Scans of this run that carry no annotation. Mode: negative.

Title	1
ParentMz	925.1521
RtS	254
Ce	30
# Ion m/z | Int.
329.0662 | 222
409.0240 | 999
409.1506 | 35

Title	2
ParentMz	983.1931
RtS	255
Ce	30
# Ion m/z | Int.
329.0664 | 270
409.0244 | 999
409.1642 | 33

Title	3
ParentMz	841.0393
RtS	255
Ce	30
# Ion m/z | Int.
314.0429 | 46
329.0673 | 682
409.0246 | 999
431.0075 | 439

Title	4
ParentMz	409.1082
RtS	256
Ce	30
# Ion m/z | Int.
271.0251 | 111
299.0201 | 626
314.0437 | 999
329.0672 | 77

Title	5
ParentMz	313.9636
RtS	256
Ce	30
# Ion m/z | Int.
133.0287 | 49
171.0448 | 49
199.0394 | 172
201.0192 | 62
215.0350 | 78
226.0261 | 37
227.0351 | 95
242.0229 | 53
243.0312 | 75
271.0252 | 999
299.0205 | 353

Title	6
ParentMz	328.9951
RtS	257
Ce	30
# Ion m/z | Int.
199.0391 | 30
243.0303 | 47
271.0249 | 667
299.0205 | 999
314.0434 | 76

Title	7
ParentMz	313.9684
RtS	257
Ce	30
# Ion m/z | Int.
171.0443 | 44
199.0411 | 78
201.0202 | 57
203.0370 | 41
215.0363 | 68
227.0336 | 98
242.0213 | 45
243.0303 | 104
270.0175 | 69
271.0249 | 999
271.1379 | 35
299.0201 | 396

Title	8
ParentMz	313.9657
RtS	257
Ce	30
# Ion m/z | Int.
171.0456 | 43
199.0408 | 104
201.0190 | 35
215.0347 | 45
227.0350 | 31
243.0307 | 78
271.0254 | 999
299.0207 | 353

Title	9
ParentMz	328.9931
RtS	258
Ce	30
# Ion m/z | Int.
227.0344 | 38
271.0251 | 675
299.0203 | 999
314.0442 | 104

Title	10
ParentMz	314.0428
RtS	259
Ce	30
# Ion m/z | Int.
107.0163 | 31
133.0289 | 57
151.0057 | 44
187.0390 | 54
199.0398 | 120
201.0197 | 62
215.0358 | 38
226.0261 | 32
227.0351 | 33
227.0963 | 31
242.0204 | 56
243.0289 | 144
271.0249 | 999
299.0205 | 425

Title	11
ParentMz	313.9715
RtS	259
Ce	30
# Ion m/z | Int.
151.0031 | 34
197.0251 | 44
199.0404 | 145
215.0347 | 70
227.0340 | 77
243.0312 | 63
271.0248 | 999
299.0208 | 346

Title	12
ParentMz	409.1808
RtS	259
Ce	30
# Ion m/z | Int.
271.0250 | 162
299.0201 | 752
314.0437 | 999
329.0669 | 88

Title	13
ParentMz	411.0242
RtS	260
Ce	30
# Ion m/z | Int.
271.0251 | 101
273.0312 | 43
299.0199 | 516
300.0237 | 55
301.0255 | 268
314.0437 | 999
315.0475 | 77
316.0490 | 573
329.0672 | 105
331.0721 | 54

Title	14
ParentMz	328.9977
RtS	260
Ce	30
# Ion m/z | Int.
199.0405 | 35
227.0353 | 46
243.0307 | 52
271.0251 | 762
299.0199 | 999
299.1288 | 32
314.0430 | 79

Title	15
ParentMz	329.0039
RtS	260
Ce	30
# Ion m/z | Int.
227.0343 | 60
243.0297 | 94
271.0248 | 701
285.0423 | 32
299.0197 | 999
314.0428 | 123

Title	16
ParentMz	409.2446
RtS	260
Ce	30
# Ion m/z | Int.
271.0250 | 130
299.0200 | 673
314.0436 | 999
329.0672 | 83

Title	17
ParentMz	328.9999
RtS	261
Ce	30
# Ion m/z | Int.
227.0345 | 55
243.0297 | 80
270.9567 | 32
271.0258 | 624
299.0198 | 999
314.0422 | 102

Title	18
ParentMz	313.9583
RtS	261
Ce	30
# Ion m/z | Int.
199.0424 | 67
201.0192 | 74
227.0370 | 83
243.0294 | 61
270.0126 | 42
271.0255 | 999
299.0209 | 438

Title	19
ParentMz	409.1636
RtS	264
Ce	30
# Ion m/z | Int.
271.0253 | 97
299.0200 | 561
314.0435 | 999
329.0670 | 81

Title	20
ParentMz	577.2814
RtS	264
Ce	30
# Ion m/z | Int.
101.0236 | 72
131.0352 | 295
149.0451 | 376
161.0245 | 999
179.0355 | 224
191.0560 | 126
229.0587 | 44
399.2379 | 174
455.7518 | 148
531.2864 | 526

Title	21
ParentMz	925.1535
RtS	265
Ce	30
# Ion m/z | Int.
329.0669 | 230
409.0243 | 999

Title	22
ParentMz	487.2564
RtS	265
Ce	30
# Ion m/z | Int.
161.0236 | 999

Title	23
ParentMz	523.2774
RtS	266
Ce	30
# Ion m/z | Int.
101.0249 | 34
215.1641 | 131
359.2086 | 97
377.2194 | 873
523.2790 | 999

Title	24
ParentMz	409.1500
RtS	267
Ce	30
# Ion m/z | Int.
271.0250 | 93
299.0201 | 533
314.0435 | 999
329.0669 | 78

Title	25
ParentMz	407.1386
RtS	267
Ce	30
# Ion m/z | Int.
150.9716 | 410
151.9788 | 284
240.9999 | 285
407.1390 | 999

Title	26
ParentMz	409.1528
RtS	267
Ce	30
# Ion m/z | Int.
271.0251 | 100
299.0199 | 508
314.0435 | 999
329.0674 | 85

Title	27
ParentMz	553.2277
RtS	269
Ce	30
# Ion m/z | Int.
113.0246 | 313
127.0015 | 999
161.0234 | 150

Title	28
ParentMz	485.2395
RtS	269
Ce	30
# Ion m/z | Int.
113.0239 | 999

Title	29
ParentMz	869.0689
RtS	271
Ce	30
# Ion m/z | Int.
343.0830 | 474
423.0409 | 999
423.3288 | 32
445.0203 | 276

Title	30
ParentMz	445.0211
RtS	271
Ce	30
# Ion m/z | Int.
343.0797 | 999

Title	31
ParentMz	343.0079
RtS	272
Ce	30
# Ion m/z | Int.
242.0209 | 127
269.0441 | 167
285.0402 | 202
298.0134 | 80
313.0358 | 999

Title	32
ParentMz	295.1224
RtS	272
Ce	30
# Ion m/z | Int.
215.1652 | 999

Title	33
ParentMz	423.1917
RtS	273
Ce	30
# Ion m/z | Int.
285.0408 | 44
313.0355 | 793
328.0592 | 999
343.0827 | 265

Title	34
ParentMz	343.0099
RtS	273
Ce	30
# Ion m/z | Int.
242.0258 | 111
254.0206 | 135
269.0471 | 121
269.3253 | 40
270.0164 | 165
285.0411 | 235
313.0346 | 999

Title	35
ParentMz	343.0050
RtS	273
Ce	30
# Ion m/z | Int.
242.0230 | 136
257.0466 | 115
270.0140 | 160
285.0396 | 115
313.0358 | 999

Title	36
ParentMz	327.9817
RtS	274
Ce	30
# Ion m/z | Int.
242.0205 | 999
270.0167 | 738

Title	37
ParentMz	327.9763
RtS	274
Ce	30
# Ion m/z | Int.
242.0249 | 999

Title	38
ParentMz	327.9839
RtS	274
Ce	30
# Ion m/z | Int.
242.0219 | 999

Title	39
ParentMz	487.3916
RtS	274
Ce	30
# Ion m/z | Int.
423.0390 | 999

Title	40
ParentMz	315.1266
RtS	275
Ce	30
# Ion m/z | Int.
106.2474 | 31
151.0058 | 255
272.0281 | 68
315.1265 | 999

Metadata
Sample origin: Ipomoea batatas
Mass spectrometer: Shimadzu LCMS-9030
Strain: Bellevue
Method: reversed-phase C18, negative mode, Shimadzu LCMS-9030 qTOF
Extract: 80% methanol
Material: leaves
This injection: chromatography: Reversed phase; Shim pack Velox C18 (100 x 2.1 mm, 2.7 um)
Data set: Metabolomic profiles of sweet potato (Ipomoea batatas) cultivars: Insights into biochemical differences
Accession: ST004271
